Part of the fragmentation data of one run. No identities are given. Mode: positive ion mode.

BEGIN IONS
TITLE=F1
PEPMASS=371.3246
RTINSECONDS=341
356.3527 10
349.2251 11
311.3191 12
282.8177 9
271.0416 11
269.2838 9
269.2609 9
268.2587 100
265.0565 14
244.1204 9
225.1835 13
216.0894 14
216.0163 11
196.8618 13
195.0252 11
119.0760 9
110.0970 13
83.0712 12
END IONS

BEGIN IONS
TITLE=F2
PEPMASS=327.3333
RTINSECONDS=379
321.8336 12
311.3100 13
310.3059 100
309.8718 11
309.1618 9
303.3281 13
254.8231 9
253.1377 11
237.0746 11
236.1114 11
233.0363 9
231.0468 9
229.1140 10
161.0730 9
145.0955 8
137.9981 14
123.1076 12
105.0270 10
END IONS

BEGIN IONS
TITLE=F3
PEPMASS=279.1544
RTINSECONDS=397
217.0986 5
204.0924 4
202.8419 4
193.1060 5
178.1209 4
168.9197 5
167.0208 8
162.0687 5
151.0267 5
150.0176 13
149.0140 100
128.0465 4
122.0210 10
121.0175 19
93.0199 4
63.9765 5
63.9288 5
55.0197 4
END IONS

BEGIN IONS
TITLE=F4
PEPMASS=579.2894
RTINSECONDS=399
540.5873 13
471.3486 11
460.0923 11
439.1491 13
358.1446 13
353.2798 23
342.0038 14
338.1035 15
322.8331 11
319.1469 13
302.1457 16
301.1360 100
284.2199 12
263.9571 11
255.0549 13
243.2327 18
239.2252 11
164.9241 14
END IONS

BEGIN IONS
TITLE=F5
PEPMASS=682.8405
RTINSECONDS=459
597.9574 12
543.6514 12
415.2558 13
354.2695 37
353.2647 100
351.2325 17
346.0597 13
338.1182 13
337.1036 13
330.8725 13
316.7792 12
313.9375 12
283.8883 12
272.9627 13
257.9235 12
154.0466 12
151.9981 13
106.0401 13
END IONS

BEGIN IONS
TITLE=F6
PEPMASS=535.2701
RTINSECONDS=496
535.2711 100
533.2607 6
515.3094 6
515.2482 17
508.2849 7
507.2808 7
506.2257 6
476.2433 7
461.2538 7
449.2636 5
447.2192 11
435.2536 8
434.2455 7
363.1814 5
336.8954 8
283.1625 5
221.0653 6
198.1444 6
END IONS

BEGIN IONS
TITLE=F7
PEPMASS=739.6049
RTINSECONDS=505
473.7774 9
385.2316 13
382.2979 12
381.2947 100
370.7363 9
369.7781 8
367.7813 16
366.8221 10
365.7849 11
364.8208 12
362.8272 16
360.8293 11
314.7812 10
312.7825 11
311.8188 7
309.8511 8
309.8185 9
254.8208 13
END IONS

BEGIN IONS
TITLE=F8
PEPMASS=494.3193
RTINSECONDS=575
389.2220 15
380.7621 12
366.1629 18
365.1643 48
350.1510 16
327.1186 12
309.1033 73
271.0560 14
254.0420 32
253.0387 100
220.1646 15
213.1598 16
190.0383 17
162.1297 15
147.1046 12
105.0558 12
91.0384 31
57.9153 16
END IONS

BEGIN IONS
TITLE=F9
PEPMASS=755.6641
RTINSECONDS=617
544.6127 24
505.7606 18
490.6562 60
488.6541 100
434.6919 34
432.6969 78
430.7427 22
430.6992 57
428.6982 35
376.7279 21
374.7351 22
372.7381 24
370.7899 19
316.7728 27
254.8189 44
249.0842 23
198.8558 19
87.0334 18
END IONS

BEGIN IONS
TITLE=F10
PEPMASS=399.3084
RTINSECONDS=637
399.3054 100
397.2859 24
360.1835 12
341.1631 13
339.1906 14
300.1624 18
270.0610 14
267.1191 13
256.8173 12
254.8165 13
244.0865 17
206.8883 14
205.0765 13
184.0140 17
178.1105 15
169.0414 14
138.8920 13
101.0578 13
END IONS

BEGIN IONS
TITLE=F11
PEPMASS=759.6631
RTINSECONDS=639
548.6089 92
546.6138 30
544.6096 27
543.6454 24
492.6517 72
490.6523 100
488.6653 47
488.6511 25
436.6854 23
434.6885 55
432.6904 34
430.6919 42
372.8018 20
372.7350 21
370.7438 21
314.7791 23
256.8166 20
198.8509 29
END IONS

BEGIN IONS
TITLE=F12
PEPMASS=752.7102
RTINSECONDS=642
490.6577 35
488.6557 54
487.6908 19
486.6557 52
485.6909 37
481.7115 16
434.6904 60
432.7580 17
432.6944 80
430.6960 100
429.7350 15
428.7044 32
425.7466 22
409.0736 14
374.7330 39
372.7404 20
312.7809 19
262.2099 16
END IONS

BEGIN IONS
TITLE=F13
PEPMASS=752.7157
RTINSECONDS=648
544.6078 26
490.6523 29
488.6553 44
486.6584 30
485.6936 24
483.6971 18
436.6835 22
434.6875 55
432.6894 62
430.6940 100
429.7352 20
428.6995 53
376.7333 43
374.7376 35
372.7414 33
327.9293 18
254.8206 37
196.8646 26
END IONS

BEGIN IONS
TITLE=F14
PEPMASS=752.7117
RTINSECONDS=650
540.6889 14
488.6525 58
487.6933 23
486.6550 26
485.6970 41
483.6992 19
434.6881 36
432.6925 100
430.6967 100
429.7344 33
428.6993 19
425.7339 16
374.7337 43
372.7341 36
370.7453 25
335.9576 14
258.8220 21
256.8139 15
END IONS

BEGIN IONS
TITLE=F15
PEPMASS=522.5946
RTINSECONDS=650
522.5936 100
378.1547 8
337.4196 7
270.3113 8
256.8290 8
233.0329 8
210.0965 8
204.0635 8
198.8561 7
182.8851 7
179.0263 9
164.0739 7
151.0043 8
147.9976 7
147.0110 8
104.9943 9
103.9985 8
99.1043 9
END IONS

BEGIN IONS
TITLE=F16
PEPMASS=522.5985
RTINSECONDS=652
522.5946 100
452.7248 7
355.1867 7
354.1535 7
338.1258 7
291.1116 8
270.3133 20
262.0135 8
259.0967 9
254.0467 7
233.0580 7
201.0087 8
177.0376 7
176.0629 8
174.0009 7
160.9724 8
158.0099 7
82.9300 8
END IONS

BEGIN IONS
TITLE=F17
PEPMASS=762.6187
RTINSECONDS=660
606.5670 25
550.6044 41
548.6119 67
546.6149 34
490.6512 100
488.6583 31
486.7010 19
486.6523 37
468.3290 20
446.6747 22
434.6922 33
432.6899 25
430.6986 44
428.7008 37
374.7520 33
372.7362 22
254.8189 43
196.8668 19
END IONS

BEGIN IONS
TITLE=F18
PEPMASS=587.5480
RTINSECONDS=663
587.5471 100
580.2368 11
531.2092 8
501.2590 9
469.1977 9
468.9437 8
415.0411 8
357.0808 13
339.8054 8
323.1547 8
301.0201 9
270.9335 8
263.9474 9
254.0591 9
233.1094 8
222.8686 8
196.8561 13
87.0295 8
END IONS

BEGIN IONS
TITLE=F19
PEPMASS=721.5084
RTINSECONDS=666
721.5093 20
685.4360 100
664.4648 33
608.3945 24
551.3334 23
495.2654 38
432.7003 24
352.9128 18
345.1511 21
290.0918 19
256.8196 27
254.8205 19
253.9898 22
213.0060 17
168.1225 20
145.0144 20
115.0624 20
113.0559 22
END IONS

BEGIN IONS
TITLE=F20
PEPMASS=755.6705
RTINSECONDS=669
546.6082 30
540.6991 28
490.6506 63
488.6522 100
487.6999 17
486.6649 22
483.5195 16
434.6903 47
432.6943 73
428.6938 18
376.7265 22
374.7319 21
370.7399 33
314.7755 30
256.8182 27
254.8172 23
198.8569 23
196.8578 18
END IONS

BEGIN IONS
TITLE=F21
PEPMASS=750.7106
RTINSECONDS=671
510.5553 27
488.6526 36
486.6518 30
485.6999 24
434.6912 50
432.6910 38
430.6945 100
429.7335 18
428.7046 36
427.7365 22
425.7387 23
376.7266 35
374.7344 29
372.7323 38
370.7430 19
256.8159 19
254.8208 27
53.9292 18
END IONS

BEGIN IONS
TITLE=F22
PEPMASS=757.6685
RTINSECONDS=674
548.6070 32
546.6192 30
544.6102 18
543.6509 17
490.6563 100
488.6560 59
487.6938 21
434.6881 34
432.6890 37
430.6988 18
428.6938 17
405.1107 16
376.7319 23
372.7383 22
312.7726 25
258.8129 18
256.8135 21
254.8196 24
END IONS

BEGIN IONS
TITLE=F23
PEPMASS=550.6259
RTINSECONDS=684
550.6269 100
548.3806 16
421.3914 13
303.0484 13
296.3276 16
284.2941 16
277.0739 13
258.8121 16
256.8184 15
255.0475 15
200.8538 14
195.0670 15
179.1041 17
156.1355 15
124.0803 13
109.0898 18
102.0555 16
87.9623 16
END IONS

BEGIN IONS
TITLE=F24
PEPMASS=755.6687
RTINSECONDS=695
544.6129 13
490.6554 46
488.6526 100
486.6572 31
434.6915 36
432.6906 55
430.6971 40
374.7285 13
372.7300 21
370.7328 13
256.8169 12
256.1135 13
255.0584 14
254.8218 17
239.0840 13
232.0515 13
195.1445 16
140.8952 12
END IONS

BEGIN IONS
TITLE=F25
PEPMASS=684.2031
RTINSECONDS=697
563.0899 19
430.0941 23
429.1320 19
429.0862 62
418.9998 21
361.0189 21
360.0291 29
359.0273 100
357.0632 18
355.0697 39
299.0600 30
285.0098 18
283.8284 19
281.0437 26
256.8140 35
239.0910 77
233.0146 17
225.0369 39
END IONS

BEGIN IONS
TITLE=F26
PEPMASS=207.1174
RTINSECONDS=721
173.1726 8
171.0835 7
161.0929 10
153.1149 7
151.0775 8
150.0572 100
148.0810 11
133.0614 7
131.0488 8
124.0776 8
123.0632 7
123.0478 7
121.0623 11
120.0712 9
120.0473 9
109.0000 9
107.0489 10
83.0419 7
END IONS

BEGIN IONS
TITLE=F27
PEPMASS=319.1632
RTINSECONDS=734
319.1626 100
279.1497 16
264.1180 14
260.1175 14
239.0832 17
238.1033 27
237.1071 19
226.1145 14
215.1575 13
214.1126 23
213.1068 20
212.9210 16
201.1095 14
201.0362 14
174.1183 18
127.0246 15
107.0454 21
90.9641 14
END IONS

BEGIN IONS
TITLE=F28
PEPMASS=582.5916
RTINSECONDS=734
580.4974 26
579.4948 21
407.2047 14
379.1410 14
316.7713 15
300.3505 15
299.3010 31
283.2785 20
282.2750 100
236.9884 16
234.0323 14
233.0194 20
216.1530 15
206.9302 14
198.8572 16
173.7984 14
147.0016 14
140.8947 14
END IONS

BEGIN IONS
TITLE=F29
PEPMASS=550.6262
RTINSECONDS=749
550.6285 100
502.3725 12
485.3698 12
415.2681 14
373.2163 12
371.1684 16
331.1367 13
331.1077 12
321.1212 15
286.9782 13
265.1536 12
256.8172 18
216.9083 15
208.8829 13
196.8550 19
176.0549 12
147.0008 14
123.0327 18
END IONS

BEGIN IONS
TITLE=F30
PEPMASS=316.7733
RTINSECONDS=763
304.6976 79
272.1588 64
259.1158 54
256.1215 53
245.0967 51
240.0624 55
238.0983 51
214.1185 50
213.1306 59
213.1103 56
203.0539 60
199.0799 61
190.0903 50
187.0900 52
166.9824 54
149.0563 50
121.1043 63
82.9299 100
END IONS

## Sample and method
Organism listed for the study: Porites
Instrument: maXis
Method: maXis QTOF
Project: Coral Interface Metabolomics
Keywords: Coral
